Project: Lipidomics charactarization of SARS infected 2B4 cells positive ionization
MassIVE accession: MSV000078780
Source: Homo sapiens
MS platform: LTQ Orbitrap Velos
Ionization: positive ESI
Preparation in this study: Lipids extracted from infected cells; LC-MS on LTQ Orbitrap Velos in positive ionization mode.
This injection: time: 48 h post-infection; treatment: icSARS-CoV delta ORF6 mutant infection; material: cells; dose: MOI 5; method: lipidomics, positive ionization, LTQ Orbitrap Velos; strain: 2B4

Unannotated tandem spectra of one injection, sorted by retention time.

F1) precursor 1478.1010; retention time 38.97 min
strong (>30%): 720.589 758.627
medium (5-30%): 721.300 732.574 734.623 746.575 772.624 903.621 941.681
weak (<5%): 718.682 719.917 759.621 760.660 805.716 843.728 882.725 929.724 1419.240

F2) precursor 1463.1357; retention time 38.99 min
strong (>30%): 705.645 758.619 941.672
medium (5-30%): 772.641
weak (<5%): 704.745 706.627 719.655 759.571 861.798 882.704 888.837 942.748 943.729 1404.182

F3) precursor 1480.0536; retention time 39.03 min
strong (>30%): 720.585 721.604 722.576 758.591 759.618 760.579
medium (5-30%): 732.694 733.703 734.578 735.724 736.663 746.575 747.708 748.693 761.645 772.733 773.585 774.627 904.658 943.814 1421.163
weak (<5%): 705.572 706.676 743.709 762.718 766.716 775.655 806.633 832.946 882.709 883.524 903.671 905.731 930.803 942.854 1420.187

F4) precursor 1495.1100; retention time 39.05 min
strong (>30%): 705.678 733.689 736.649 737.618 758.706 759.588 760.625 761.651 762.623 763.726 790.625 973.741
medium (5-30%): 703.649 732.683 734.710 735.765 746.795 747.613 750.782 772.594 773.736 774.751 776.712 786.606 788.704 792.699 804.664 919.592 941.793 942.804 945.789 970.780 972.987 975.832 1436.272
weak (<5%): 791.614

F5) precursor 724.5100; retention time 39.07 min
strong (>30%): 364.272 365.264 366.265 706.558
medium (5-30%): 359.264 360.264 361.260 583.613 668.405
weak (<5%): 266.260 267.264 362.240 363.269 612.387 648.532 707.619

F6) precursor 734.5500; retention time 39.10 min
strong (>30%): 184.019
medium (5-30%): 185.017 186.012
weak (<5%): 350.213 385.253 716.564

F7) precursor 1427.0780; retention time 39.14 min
strong (>30%): 705.605 706.648 707.604 720.686 721.661 722.627 903.761 904.665 905.749
medium (5-30%): 735.568 736.644 824.738 1368.343
weak (<5%): 523.687 538.523 668.572 669.978 689.557 719.902 734.538 792.609 823.964 831.438 844.739 876.712 888.799 889.688 890.915 917.608 1367.023 1369.353 1427.093

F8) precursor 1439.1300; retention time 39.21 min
strong (>30%): 705.626 706.630 707.605 732.601 733.610 734.589 915.661 916.677 917.660
medium (5-30%): 720.596 746.642 747.601 1380.098
weak (<5%): 688.705 719.749 721.679 735.580 748.657 818.647 819.731 836.667 837.800 856.932 857.713 889.755 890.790 918.573

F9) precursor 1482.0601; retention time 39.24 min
strong (>30%): 718.678 721.752 722.650 723.688 732.619 736.702 747.626 748.724 759.537 760.693 761.478 1227.943 1464.304
medium (5-30%): 309.127 420.692 578.759 705.538 706.840 716.754 724.638 742.696 749.590 758.790 762.721 775.598 777.770 778.828 857.755 904.673 906.700 907.867 943.878 960.622 1227.049 1422.598 1423.253

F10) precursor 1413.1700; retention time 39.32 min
strong (>30%): 705.611 706.635 707.621 708.609 889.744 890.709 891.683
medium (5-30%): 721.680 888.778
weak (<5%): 688.722 709.732 720.688 722.693 792.870

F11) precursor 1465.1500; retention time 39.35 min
strong (>30%): 705.641 706.625 707.631 758.615 759.627 760.616 942.694 943.690
medium (5-30%): 732.602 733.573 772.618 773.670 941.696 1406.232
weak (<5%): 719.713 720.659 721.625 746.664 747.671 774.714 792.728 862.852 863.832 883.693 889.829 890.674 916.837 944.663 1405.554

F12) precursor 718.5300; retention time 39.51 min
strong (>30%): 577.549
medium (5-30%): 184.039 556.573 575.557 576.578
weak (<5%): 185.029 578.169 700.646
